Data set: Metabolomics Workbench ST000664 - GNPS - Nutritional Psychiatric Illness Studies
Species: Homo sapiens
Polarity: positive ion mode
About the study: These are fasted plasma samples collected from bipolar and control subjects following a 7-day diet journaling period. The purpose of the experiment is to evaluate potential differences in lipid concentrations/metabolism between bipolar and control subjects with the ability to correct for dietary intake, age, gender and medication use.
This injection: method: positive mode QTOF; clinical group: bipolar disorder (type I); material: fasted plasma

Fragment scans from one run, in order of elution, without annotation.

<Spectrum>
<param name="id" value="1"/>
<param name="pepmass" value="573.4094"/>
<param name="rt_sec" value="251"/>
<peakList>
<pt MZ="59.063" h="507"/>
<pt MZ="119.089" h="445"/>
<pt MZ="133.066" h="45"/>
<pt MZ="161.134" h="999"/>
<pt MZ="195.039" h="159"/>
<pt MZ="263.130" h="252"/>
<pt MZ="397.211" h="348"/>
<pt MZ="439.245" h="163"/>
</peakList>
</Spectrum>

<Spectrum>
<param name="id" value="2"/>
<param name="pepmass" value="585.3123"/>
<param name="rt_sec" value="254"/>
<peakList>
<pt MZ="116.968" h="75"/>
<pt MZ="134.976" h="25"/>
<pt MZ="152.993" h="13"/>
<pt MZ="195.036" h="999"/>
<pt MZ="371.224" h="82"/>
<pt MZ="372.240" h="26"/>
<pt MZ="423.306" h="17"/>
<pt MZ="523.281" h="31"/>
<pt MZ="549.454" h="25"/>
<pt MZ="585.311" h="245"/>
</peakList>
</Spectrum>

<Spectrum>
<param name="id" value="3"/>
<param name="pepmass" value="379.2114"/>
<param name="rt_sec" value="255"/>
<peakList>
<pt MZ="71.088" h="129"/>
<pt MZ="149.026" h="999"/>
<pt MZ="149.042" h="140"/>
<pt MZ="172.946" h="151"/>
<pt MZ="214.957" h="608"/>
<pt MZ="217.013" h="366"/>
<pt MZ="256.991" h="122"/>
<pt MZ="345.314" h="320"/>
<pt MZ="362.329" h="73"/>
<pt MZ="379.216" h="149"/>
</peakList>
</Spectrum>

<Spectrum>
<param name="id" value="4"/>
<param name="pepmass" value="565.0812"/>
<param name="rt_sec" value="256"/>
<peakList>
<pt MZ="116.971" h="32"/>
<pt MZ="134.988" h="11"/>
<pt MZ="159.015" h="16"/>
<pt MZ="184.856" h="11"/>
<pt MZ="195.034" h="238"/>
<pt MZ="268.958" h="32"/>
<pt MZ="311.000" h="67"/>
<pt MZ="329.009" h="158"/>
<pt MZ="371.053" h="999"/>
<pt MZ="565.078" h="81"/>
</peakList>
</Spectrum>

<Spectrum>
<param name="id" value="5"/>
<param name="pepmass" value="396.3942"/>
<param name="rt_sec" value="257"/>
<peakList>
<pt MZ="57.072" h="34"/>
<pt MZ="59.063" h="999"/>
<pt MZ="101.059" h="121"/>
<pt MZ="149.023" h="874"/>
<pt MZ="249.078" h="100"/>
<pt MZ="261.150" h="44"/>
<pt MZ="336.067" h="67"/>
<pt MZ="379.209" h="315"/>
<pt MZ="379.327" h="53"/>
<pt MZ="396.391" h="464"/>
</peakList>
</Spectrum>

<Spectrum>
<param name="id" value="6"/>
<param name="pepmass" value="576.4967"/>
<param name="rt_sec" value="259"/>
<peakList>
<pt MZ="209.152" h="43"/>
<pt MZ="279.233" h="691"/>
<pt MZ="319.256" h="50"/>
<pt MZ="375.330" h="51"/>
<pt MZ="461.361" h="39"/>
<pt MZ="523.446" h="102"/>
<pt MZ="541.459" h="150"/>
<pt MZ="559.424" h="54"/>
<pt MZ="559.473" h="999"/>
<pt MZ="576.494" h="580"/>
</peakList>
</Spectrum>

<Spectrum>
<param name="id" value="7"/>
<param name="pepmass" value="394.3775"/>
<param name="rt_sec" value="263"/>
<peakList>
<pt MZ="59.063" h="999"/>
<pt MZ="149.024" h="193"/>
<pt MZ="150.023" h="194"/>
<pt MZ="195.121" h="552"/>
<pt MZ="232.984" h="463"/>
<pt MZ="250.991" h="201"/>
<pt MZ="293.007" h="438"/>
<pt MZ="311.017" h="205"/>
<pt MZ="377.325" h="554"/>
<pt MZ="394.377" h="562"/>
</peakList>
</Spectrum>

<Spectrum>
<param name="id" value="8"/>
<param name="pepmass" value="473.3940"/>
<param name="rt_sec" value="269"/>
<peakList>
<pt MZ="59.063" h="999"/>
<pt MZ="116.970" h="102"/>
<pt MZ="195.037" h="355"/>
<pt MZ="237.083" h="128"/>
<pt MZ="279.093" h="193"/>
<pt MZ="308.961" h="25"/>
<pt MZ="413.245" h="29"/>
<pt MZ="413.319" h="22"/>
<pt MZ="431.035" h="30"/>
<pt MZ="473.394" h="786"/>
</peakList>
</Spectrum>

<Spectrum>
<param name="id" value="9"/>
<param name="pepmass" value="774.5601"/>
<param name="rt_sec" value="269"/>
<peakList>
<pt MZ="125.002" h="5"/>
<pt MZ="184.073" h="197"/>
<pt MZ="756.550" h="228"/>
<pt MZ="774.560" h="999"/>
</peakList>
</Spectrum>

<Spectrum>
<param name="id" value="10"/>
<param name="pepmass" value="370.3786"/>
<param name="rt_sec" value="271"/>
<peakList>
<pt MZ="59.064" h="999"/>
<pt MZ="293.000" h="34"/>
<pt MZ="312.322" h="71"/>
<pt MZ="335.233" h="24"/>
<pt MZ="335.296" h="33"/>
<pt MZ="335.325" h="33"/>
<pt MZ="353.305" h="50"/>
<pt MZ="353.340" h="65"/>
<pt MZ="353.358" h="25"/>
<pt MZ="370.380" h="415"/>
</peakList>
</Spectrum>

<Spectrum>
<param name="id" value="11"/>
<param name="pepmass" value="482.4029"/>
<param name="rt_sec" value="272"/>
<peakList>
<pt MZ="89.062" h="112"/>
<pt MZ="133.063" h="38"/>
<pt MZ="133.086" h="224"/>
<pt MZ="177.093" h="91"/>
<pt MZ="177.110" h="132"/>
<pt MZ="283.175" h="699"/>
<pt MZ="421.990" h="40"/>
<pt MZ="441.289" h="79"/>
<pt MZ="465.377" h="302"/>
<pt MZ="482.407" h="999"/>
</peakList>
</Spectrum>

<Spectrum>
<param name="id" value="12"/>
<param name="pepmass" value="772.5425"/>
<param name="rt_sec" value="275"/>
<peakList>
<pt MZ="184.074" h="125"/>
<pt MZ="303.307" h="16"/>
<pt MZ="321.315" h="9"/>
<pt MZ="337.245" h="11"/>
<pt MZ="338.343" h="59"/>
<pt MZ="417.330" h="15"/>
<pt MZ="435.344" h="131"/>
<pt MZ="623.410" h="7"/>
<pt MZ="737.549" h="7"/>
<pt MZ="772.545" h="999"/>
</peakList>
</Spectrum>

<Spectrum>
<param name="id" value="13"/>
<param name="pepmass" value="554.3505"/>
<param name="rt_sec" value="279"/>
<peakList>
<pt MZ="217.018" h="999"/>
<pt MZ="223.067" h="10"/>
<pt MZ="235.034" h="11"/>
<pt MZ="281.049" h="10"/>
<pt MZ="355.064" h="18"/>
<pt MZ="360.324" h="56"/>
<pt MZ="371.102" h="21"/>
<pt MZ="436.300" h="11"/>
<pt MZ="436.315" h="15"/>
<pt MZ="554.348" h="238"/>
</peakList>
</Spectrum>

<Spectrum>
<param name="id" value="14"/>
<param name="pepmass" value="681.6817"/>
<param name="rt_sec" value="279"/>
<peakList>
<pt MZ="343.348" h="23"/>
<pt MZ="344.350" h="999"/>
<pt MZ="681.681" h="237"/>
</peakList>
</Spectrum>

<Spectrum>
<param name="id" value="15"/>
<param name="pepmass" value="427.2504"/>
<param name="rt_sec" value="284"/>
<peakList>
<pt MZ="164.985" h="101"/>
<pt MZ="179.001" h="184"/>
<pt MZ="180.981" h="38"/>
<pt MZ="194.996" h="63"/>
<pt MZ="197.011" h="17"/>
<pt MZ="247.064" h="97"/>
<pt MZ="261.079" h="49"/>
<pt MZ="263.055" h="24"/>
<pt MZ="329.148" h="24"/>
<pt MZ="427.250" h="999"/>
</peakList>
</Spectrum>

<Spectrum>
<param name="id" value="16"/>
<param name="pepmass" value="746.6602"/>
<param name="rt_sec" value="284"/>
<peakList>
<pt MZ="125.110" h="17"/>
<pt MZ="184.072" h="44"/>
<pt MZ="360.322" h="464"/>
<pt MZ="409.328" h="999"/>
<pt MZ="746.662" h="161"/>
</peakList>
</Spectrum>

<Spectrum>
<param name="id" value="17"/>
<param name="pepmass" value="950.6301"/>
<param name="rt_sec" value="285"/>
<peakList>
<pt MZ="259.169" h="158"/>
<pt MZ="621.304" h="47"/>
<pt MZ="691.350" h="62"/>
<pt MZ="709.352" h="132"/>
<pt MZ="747.406" h="61"/>
<pt MZ="765.415" h="110"/>
<pt MZ="803.469" h="91"/>
<pt MZ="821.484" h="121"/>
<pt MZ="859.527" h="54"/>
<pt MZ="950.631" h="999"/>
</peakList>
</Spectrum>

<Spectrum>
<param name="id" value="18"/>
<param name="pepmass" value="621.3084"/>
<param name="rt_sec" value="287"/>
<peakList>
<pt MZ="223.052" h="139"/>
<pt MZ="271.206" h="113"/>
<pt MZ="279.115" h="153"/>
<pt MZ="335.177" h="156"/>
<pt MZ="397.060" h="53"/>
<pt MZ="433.153" h="59"/>
<pt MZ="453.122" h="239"/>
<pt MZ="509.183" h="638"/>
<pt MZ="565.246" h="430"/>
<pt MZ="621.307" h="999"/>
</peakList>
</Spectrum>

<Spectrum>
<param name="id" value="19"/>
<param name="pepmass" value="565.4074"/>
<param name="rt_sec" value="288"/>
<peakList>
<pt MZ="215.143" h="43"/>
<pt MZ="223.051" h="231"/>
<pt MZ="271.205" h="77"/>
<pt MZ="279.115" h="149"/>
<pt MZ="335.176" h="97"/>
<pt MZ="397.058" h="60"/>
<pt MZ="413.323" h="39"/>
<pt MZ="431.335" h="34"/>
<pt MZ="453.120" h="273"/>
<pt MZ="509.183" h="999"/>
</peakList>
</Spectrum>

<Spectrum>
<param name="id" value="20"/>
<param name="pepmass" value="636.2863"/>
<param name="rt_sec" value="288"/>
<peakList>
<pt MZ="239.147" h="72"/>
<pt MZ="278.139" h="39"/>
<pt MZ="453.122" h="197"/>
<pt MZ="522.958" h="211"/>
<pt MZ="565.241" h="330"/>
<pt MZ="619.286" h="460"/>
<pt MZ="621.303" h="999"/>
<pt MZ="636.283" h="175"/>
</peakList>
</Spectrum>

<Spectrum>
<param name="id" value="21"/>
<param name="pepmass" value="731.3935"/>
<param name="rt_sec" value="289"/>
<peakList>
<pt MZ="111.056" h="18"/>
<pt MZ="111.092" h="818"/>
<pt MZ="111.133" h="33"/>
<pt MZ="184.072" h="53"/>
<pt MZ="643.287" h="338"/>
<pt MZ="643.318" h="32"/>
<pt MZ="646.317" h="62"/>
<pt MZ="673.502" h="27"/>
<pt MZ="713.487" h="37"/>
<pt MZ="731.390" h="999"/>
</peakList>
</Spectrum>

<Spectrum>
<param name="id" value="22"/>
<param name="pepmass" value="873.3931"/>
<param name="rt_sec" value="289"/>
<peakList>
<pt MZ="59.063" h="86"/>
<pt MZ="116.968" h="15"/>
<pt MZ="195.037" h="357"/>
<pt MZ="253.088" h="964"/>
<pt MZ="643.294" h="50"/>
<pt MZ="679.362" h="999"/>
<pt MZ="798.067" h="16"/>
<pt MZ="815.335" h="59"/>
<pt MZ="873.402" h="70"/>
</peakList>
</Spectrum>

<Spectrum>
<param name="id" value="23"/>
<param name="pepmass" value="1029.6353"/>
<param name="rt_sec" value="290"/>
<peakList>
<pt MZ="409.317" h="22"/>
<pt MZ="509.184" h="16"/>
<pt MZ="566.248" h="29"/>
<pt MZ="621.309" h="195"/>
<pt MZ="622.309" h="222"/>
<pt MZ="638.328" h="43"/>
<pt MZ="639.339" h="88"/>
<pt MZ="641.217" h="29"/>
<pt MZ="643.290" h="999"/>
<pt MZ="1029.626" h="316"/>
</peakList>
</Spectrum>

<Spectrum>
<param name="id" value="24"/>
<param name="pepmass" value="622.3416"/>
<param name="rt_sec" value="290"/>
<peakList>
<pt MZ="223.052" h="191"/>
<pt MZ="279.114" h="154"/>
<pt MZ="280.118" h="125"/>
<pt MZ="336.181" h="170"/>
<pt MZ="453.122" h="147"/>
<pt MZ="454.124" h="281"/>
<pt MZ="509.184" h="362"/>
<pt MZ="510.187" h="999"/>
<pt MZ="565.244" h="129"/>
<pt MZ="566.250" h="735"/>
</peakList>
</Spectrum>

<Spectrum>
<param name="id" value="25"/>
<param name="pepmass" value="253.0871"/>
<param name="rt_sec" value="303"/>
<peakList>
<pt MZ="59.063" h="395"/>
<pt MZ="88.938" h="23"/>
<pt MZ="114.953" h="23"/>
<pt MZ="116.969" h="648"/>
<pt MZ="134.979" h="62"/>
<pt MZ="152.990" h="25"/>
<pt MZ="195.036" h="999"/>
<pt MZ="253.089" h="115"/>
</peakList>
</Spectrum>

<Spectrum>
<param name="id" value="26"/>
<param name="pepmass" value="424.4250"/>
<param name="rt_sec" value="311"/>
<peakList>
<pt MZ="59.063" h="840"/>
<pt MZ="89.060" h="42"/>
<pt MZ="133.089" h="26"/>
<pt MZ="239.148" h="83"/>
<pt MZ="364.188" h="21"/>
<pt MZ="407.332" h="83"/>
<pt MZ="424.425" h="999"/>
</peakList>
</Spectrum>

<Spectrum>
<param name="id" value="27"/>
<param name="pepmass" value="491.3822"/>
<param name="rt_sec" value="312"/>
<peakList>
<pt MZ="59.063" h="597"/>
<pt MZ="100.113" h="30"/>
<pt MZ="117.037" h="58"/>
<pt MZ="118.039" h="32"/>
<pt MZ="195.046" h="33"/>
<pt MZ="199.113" h="25"/>
<pt MZ="456.358" h="319"/>
<pt MZ="456.390" h="38"/>
<pt MZ="482.846" h="39"/>
<pt MZ="491.385" h="999"/>
</peakList>
</Spectrum>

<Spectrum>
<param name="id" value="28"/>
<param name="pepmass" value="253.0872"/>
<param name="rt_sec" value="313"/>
<peakList>
<pt MZ="59.063" h="406"/>
<pt MZ="88.938" h="23"/>
<pt MZ="114.953" h="32"/>
<pt MZ="116.968" h="680"/>
<pt MZ="134.979" h="72"/>
<pt MZ="152.989" h="29"/>
<pt MZ="195.037" h="999"/>
<pt MZ="253.091" h="89"/>
</peakList>
</Spectrum>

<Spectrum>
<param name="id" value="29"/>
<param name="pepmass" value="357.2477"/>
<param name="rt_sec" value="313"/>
<peakList>
<pt MZ="135.923" h="40"/>
<pt MZ="136.934" h="82"/>
<pt MZ="162.945" h="366"/>
<pt MZ="222.020" h="68"/>
<pt MZ="236.237" h="121"/>
<pt MZ="240.027" h="44"/>
<pt MZ="284.264" h="57"/>
<pt MZ="284.273" h="57"/>
<pt MZ="348.244" h="541"/>
<pt MZ="357.248" h="999"/>
</peakList>
</Spectrum>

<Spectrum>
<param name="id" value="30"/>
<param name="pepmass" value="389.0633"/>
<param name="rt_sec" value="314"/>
<peakList>
<pt MZ="116.968" h="253"/>
<pt MZ="134.979" h="38"/>
<pt MZ="152.991" h="20"/>
<pt MZ="195.035" h="999"/>
<pt MZ="329.004" h="14"/>
<pt MZ="353.046" h="13"/>
<pt MZ="371.053" h="186"/>
<pt MZ="389.062" h="80"/>
</peakList>
</Spectrum>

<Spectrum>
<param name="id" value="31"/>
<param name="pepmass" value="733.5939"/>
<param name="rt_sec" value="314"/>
<peakList>
<pt MZ="184.073" h="326"/>
<pt MZ="675.541" h="999"/>
<pt MZ="733.593" h="174"/>
</peakList>
</Spectrum>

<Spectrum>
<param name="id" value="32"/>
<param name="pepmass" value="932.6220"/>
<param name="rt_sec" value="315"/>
<peakList>
<pt MZ="259.169" h="999"/>
<pt MZ="637.403" h="36"/>
<pt MZ="639.424" h="39"/>
<pt MZ="803.471" h="147"/>
<pt MZ="841.519" h="107"/>
<pt MZ="841.552" h="41"/>
<pt MZ="859.528" h="304"/>
<pt MZ="897.582" h="348"/>
<pt MZ="915.594" h="789"/>
<pt MZ="932.617" h="832"/>
</peakList>
</Spectrum>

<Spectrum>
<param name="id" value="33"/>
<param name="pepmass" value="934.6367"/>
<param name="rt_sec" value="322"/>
<peakList>
<pt MZ="471.237" h="77"/>
<pt MZ="527.298" h="143"/>
<pt MZ="581.237" h="85"/>
<pt MZ="637.299" h="116"/>
<pt MZ="675.346" h="79"/>
<pt MZ="693.359" h="175"/>
<pt MZ="731.411" h="114"/>
<pt MZ="749.423" h="263"/>
<pt MZ="805.484" h="92"/>
<pt MZ="934.636" h="999"/>
</peakList>
</Spectrum>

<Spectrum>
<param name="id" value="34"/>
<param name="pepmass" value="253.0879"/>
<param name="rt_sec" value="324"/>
<peakList>
<pt MZ="59.063" h="428"/>
<pt MZ="88.937" h="26"/>
<pt MZ="114.953" h="23"/>
<pt MZ="116.969" h="675"/>
<pt MZ="134.978" h="74"/>
<pt MZ="152.988" h="23"/>
<pt MZ="195.036" h="999"/>
<pt MZ="253.090" h="106"/>
</peakList>
</Spectrum>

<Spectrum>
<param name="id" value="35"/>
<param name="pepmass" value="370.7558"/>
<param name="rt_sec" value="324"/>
<peakList>
<pt MZ="116.969" h="181"/>
<pt MZ="162.947" h="496"/>
<pt MZ="195.036" h="364"/>
<pt MZ="222.024" h="219"/>
<pt MZ="263.254" h="191"/>
<pt MZ="268.955" h="190"/>
<pt MZ="353.338" h="108"/>
<pt MZ="361.254" h="130"/>
<pt MZ="361.752" h="331"/>
<pt MZ="370.757" h="999"/>
</peakList>
</Spectrum>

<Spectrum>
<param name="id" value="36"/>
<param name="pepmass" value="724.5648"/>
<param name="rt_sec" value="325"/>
<peakList>
<pt MZ="146.983" h="21"/>
<pt MZ="501.483" h="39"/>
<pt MZ="519.504" h="20"/>
<pt MZ="540.474" h="115"/>
<pt MZ="541.475" h="674"/>
<pt MZ="664.464" h="105"/>
<pt MZ="665.469" h="999"/>
</peakList>
</Spectrum>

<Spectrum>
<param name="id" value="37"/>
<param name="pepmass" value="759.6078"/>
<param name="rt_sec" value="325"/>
<peakList>
<pt MZ="184.073" h="303"/>
<pt MZ="701.557" h="999"/>
</peakList>
</Spectrum>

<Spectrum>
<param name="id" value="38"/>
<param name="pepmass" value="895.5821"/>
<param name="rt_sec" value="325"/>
<peakList>
<pt MZ="184.073" h="169"/>
<pt MZ="701.554" h="999"/>
<pt MZ="723.534" h="23"/>
<pt MZ="775.512" h="11"/>
<pt MZ="895.588" h="146"/>
</peakList>
</Spectrum>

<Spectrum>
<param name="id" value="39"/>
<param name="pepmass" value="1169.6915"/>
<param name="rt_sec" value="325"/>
<peakList>
<pt MZ="195.034" h="193"/>
<pt MZ="253.089" h="774"/>
<pt MZ="723.516" h="148"/>
<pt MZ="723.543" h="440"/>
<pt MZ="724.555" h="128"/>
<pt MZ="939.596" h="320"/>
<pt MZ="975.658" h="999"/>
<pt MZ="975.700" h="363"/>
<pt MZ="1072.317" h="93"/>
<pt MZ="1169.703" h="585"/>
</peakList>
</Spectrum>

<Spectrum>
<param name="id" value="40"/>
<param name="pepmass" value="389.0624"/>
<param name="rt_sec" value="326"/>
<peakList>
<pt MZ="116.968" h="278"/>
<pt MZ="134.979" h="38"/>
<pt MZ="152.988" h="23"/>
<pt MZ="195.037" h="999"/>
<pt MZ="371.055" h="177"/>
<pt MZ="389.068" h="59"/>
</peakList>
</Spectrum>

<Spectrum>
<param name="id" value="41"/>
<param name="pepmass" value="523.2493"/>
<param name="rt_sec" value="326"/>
<peakList>
<pt MZ="107.051" h="63"/>
<pt MZ="131.050" h="50"/>
<pt MZ="131.084" h="61"/>
<pt MZ="133.062" h="22"/>
<pt MZ="144.055" h="17"/>
<pt MZ="159.020" h="31"/>
<pt MZ="159.081" h="445"/>
<pt MZ="215.086" h="126"/>
<pt MZ="253.115" h="125"/>
<pt MZ="523.257" h="999"/>
</peakList>
</Spectrum>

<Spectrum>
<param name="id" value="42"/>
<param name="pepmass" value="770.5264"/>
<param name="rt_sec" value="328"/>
<peakList>
<pt MZ="184.071" h="18"/>
<pt MZ="355.289" h="6"/>
<pt MZ="377.262" h="24"/>
<pt MZ="587.460" h="103"/>
<pt MZ="711.457" h="163"/>
<pt MZ="718.502" h="5"/>
<pt MZ="735.498" h="7"/>
<pt MZ="770.529" h="999"/>
</peakList>
</Spectrum>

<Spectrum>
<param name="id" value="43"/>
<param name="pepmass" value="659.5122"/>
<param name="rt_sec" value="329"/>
<peakList>
<pt MZ="262.251" h="117"/>
<pt MZ="280.259" h="26"/>
<pt MZ="280.272" h="23"/>
<pt MZ="460.284" h="21"/>
<pt MZ="500.480" h="404"/>
<pt MZ="518.490" h="999"/>
<pt MZ="598.447" h="60"/>
<pt MZ="599.375" h="16"/>
<pt MZ="641.503" h="91"/>
<pt MZ="659.509" h="824"/>
</peakList>
</Spectrum>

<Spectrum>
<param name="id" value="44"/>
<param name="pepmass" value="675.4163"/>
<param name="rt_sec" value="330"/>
<peakList>
<pt MZ="86.098" h="6"/>
<pt MZ="124.999" h="12"/>
<pt MZ="184.073" h="515"/>
<pt MZ="657.535" h="18"/>
<pt MZ="673.244" h="6"/>
<pt MZ="673.350" h="9"/>
<pt MZ="675.418" h="999"/>
</peakList>
</Spectrum>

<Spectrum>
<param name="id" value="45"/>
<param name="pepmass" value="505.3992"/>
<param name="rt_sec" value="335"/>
<peakList>
<pt MZ="59.063" h="999"/>
<pt MZ="191.104" h="16"/>
<pt MZ="311.240" h="14"/>
<pt MZ="445.433" h="13"/>
<pt MZ="447.379" h="20"/>
<pt MZ="469.400" h="13"/>
<pt MZ="470.353" h="22"/>
<pt MZ="470.383" h="43"/>
<pt MZ="505.395" h="955"/>
</peakList>
</Spectrum>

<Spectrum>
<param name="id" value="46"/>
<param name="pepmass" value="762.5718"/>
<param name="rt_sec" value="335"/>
<peakList>
<pt MZ="184.073" h="182"/>
<pt MZ="704.520" h="999"/>
<pt MZ="745.557" h="11"/>
<pt MZ="762.576" h="277"/>
</peakList>
</Spectrum>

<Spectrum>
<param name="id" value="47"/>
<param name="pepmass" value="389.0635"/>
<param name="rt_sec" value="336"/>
<peakList>
<pt MZ="114.952" h="12"/>
<pt MZ="116.968" h="280"/>
<pt MZ="134.980" h="37"/>
<pt MZ="152.989" h="26"/>
<pt MZ="195.036" h="999"/>
<pt MZ="329.013" h="14"/>
<pt MZ="371.057" h="198"/>
<pt MZ="389.064" h="45"/>
</peakList>
</Spectrum>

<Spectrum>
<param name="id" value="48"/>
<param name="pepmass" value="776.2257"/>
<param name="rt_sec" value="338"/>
<peakList>
<pt MZ="184.073" h="292"/>
<pt MZ="281.050" h="242"/>
<pt MZ="355.067" h="445"/>
<pt MZ="371.101" h="365"/>
<pt MZ="429.086" h="203"/>
<pt MZ="445.120" h="224"/>
<pt MZ="593.449" h="353"/>
<pt MZ="717.446" h="219"/>
<pt MZ="741.190" h="253"/>
<pt MZ="776.219" h="999"/>
</peakList>
</Spectrum>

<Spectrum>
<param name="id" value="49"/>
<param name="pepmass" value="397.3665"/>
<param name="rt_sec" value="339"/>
<peakList>
<pt MZ="149.023" h="128"/>
<pt MZ="150.028" h="62"/>
<pt MZ="217.019" h="103"/>
<pt MZ="232.980" h="59"/>
<pt MZ="314.985" h="62"/>
<pt MZ="343.196" h="192"/>
<pt MZ="344.192" h="116"/>
<pt MZ="344.211" h="130"/>
<pt MZ="380.214" h="106"/>
<pt MZ="397.365" h="999"/>
</peakList>
</Spectrum>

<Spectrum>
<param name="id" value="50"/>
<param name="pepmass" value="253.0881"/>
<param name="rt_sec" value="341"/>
<peakList>
<pt MZ="59.063" h="469"/>
<pt MZ="88.937" h="22"/>
<pt MZ="114.952" h="27"/>
<pt MZ="116.968" h="679"/>
<pt MZ="134.979" h="62"/>
<pt MZ="152.989" h="27"/>
<pt MZ="195.036" h="999"/>
<pt MZ="253.089" h="117"/>
</peakList>
</Spectrum>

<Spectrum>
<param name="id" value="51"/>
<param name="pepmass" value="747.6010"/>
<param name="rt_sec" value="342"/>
<peakList>
<pt MZ="86.099" h="15"/>
<pt MZ="184.075" h="452"/>
<pt MZ="195.036" h="31"/>
<pt MZ="196.045" h="29"/>
<pt MZ="465.351" h="24"/>
<pt MZ="689.562" h="772"/>
<pt MZ="694.561" h="22"/>
<pt MZ="730.541" h="37"/>
<pt MZ="730.570" h="30"/>
<pt MZ="747.595" h="999"/>
</peakList>
</Spectrum>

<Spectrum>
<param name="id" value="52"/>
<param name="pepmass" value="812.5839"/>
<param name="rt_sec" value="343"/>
<peakList>
<pt MZ="184.073" h="182"/>
<pt MZ="627.528" h="15"/>
<pt MZ="627.546" h="10"/>
<pt MZ="752.096" h="10"/>
<pt MZ="754.538" h="999"/>
<pt MZ="812.595" h="371"/>
</peakList>
</Spectrum>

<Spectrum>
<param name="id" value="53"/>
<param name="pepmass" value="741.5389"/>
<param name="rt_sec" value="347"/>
<peakList>
<pt MZ="184.075" h="117"/>
<pt MZ="551.501" h="31"/>
<pt MZ="552.506" h="161"/>
<pt MZ="558.478" h="198"/>
<pt MZ="558.526" h="33"/>
<pt MZ="682.466" h="87"/>
<pt MZ="682.493" h="96"/>
<pt MZ="724.531" h="49"/>
<pt MZ="730.529" h="67"/>
<pt MZ="741.545" h="999"/>
</peakList>
</Spectrum>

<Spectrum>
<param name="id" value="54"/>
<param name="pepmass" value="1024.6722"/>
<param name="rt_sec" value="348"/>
<peakList>
<pt MZ="184.075" h="112"/>
<pt MZ="264.270" h="100"/>
<pt MZ="520.508" h="362"/>
<pt MZ="523.386" h="62"/>
<pt MZ="682.555" h="104"/>
<pt MZ="778.547" h="95"/>
<pt MZ="830.557" h="595"/>
<pt MZ="830.587" h="409"/>
<pt MZ="1006.655" h="579"/>
<pt MZ="1024.668" h="999"/>
</peakList>
</Spectrum>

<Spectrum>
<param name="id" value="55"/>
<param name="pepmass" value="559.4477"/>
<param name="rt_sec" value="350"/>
<peakList>
<pt MZ="59.063" h="615"/>
<pt MZ="171.148" h="107"/>
<pt MZ="195.036" h="28"/>
<pt MZ="365.133" h="117"/>
<pt MZ="559.453" h="999"/>
</peakList>
</Spectrum>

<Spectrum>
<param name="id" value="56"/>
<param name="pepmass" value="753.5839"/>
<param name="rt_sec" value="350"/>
<peakList>
<pt MZ="146.981" h="39"/>
<pt MZ="184.074" h="405"/>
<pt MZ="548.482" h="31"/>
<pt MZ="569.442" h="18"/>
<pt MZ="569.470" h="18"/>
<pt MZ="570.459" h="176"/>
<pt MZ="654.465" h="42"/>
<pt MZ="694.451" h="213"/>
<pt MZ="731.534" h="32"/>
<pt MZ="753.584" h="999"/>
</peakList>
</Spectrum>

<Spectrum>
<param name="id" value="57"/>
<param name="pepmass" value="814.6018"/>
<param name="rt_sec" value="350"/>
<peakList>
<pt MZ="184.074" h="137"/>
<pt MZ="756.552" h="999"/>
<pt MZ="814.604" h="186"/>
</peakList>
</Spectrum>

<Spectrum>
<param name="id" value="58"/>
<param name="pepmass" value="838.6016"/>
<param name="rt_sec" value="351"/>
<peakList>
<pt MZ="184.073" h="118"/>
<pt MZ="653.541" h="11"/>
<pt MZ="780.551" h="999"/>
<pt MZ="838.603" h="176"/>
</peakList>
</Spectrum>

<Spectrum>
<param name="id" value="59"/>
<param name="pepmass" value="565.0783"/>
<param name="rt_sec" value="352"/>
<peakList>
<pt MZ="116.968" h="17"/>
<pt MZ="195.036" h="194"/>
<pt MZ="268.951" h="40"/>
<pt MZ="286.956" h="12"/>
<pt MZ="310.998" h="24"/>
<pt MZ="329.007" h="101"/>
<pt MZ="353.037" h="23"/>
<pt MZ="371.053" h="999"/>
</peakList>
</Spectrum>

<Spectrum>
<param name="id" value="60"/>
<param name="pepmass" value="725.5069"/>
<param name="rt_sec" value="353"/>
<peakList>
<pt MZ="146.982" h="19"/>
<pt MZ="520.509" h="16"/>
<pt MZ="542.489" h="632"/>
<pt MZ="666.480" h="999"/>
<pt MZ="723.211" h="15"/>
</peakList>
</Spectrum>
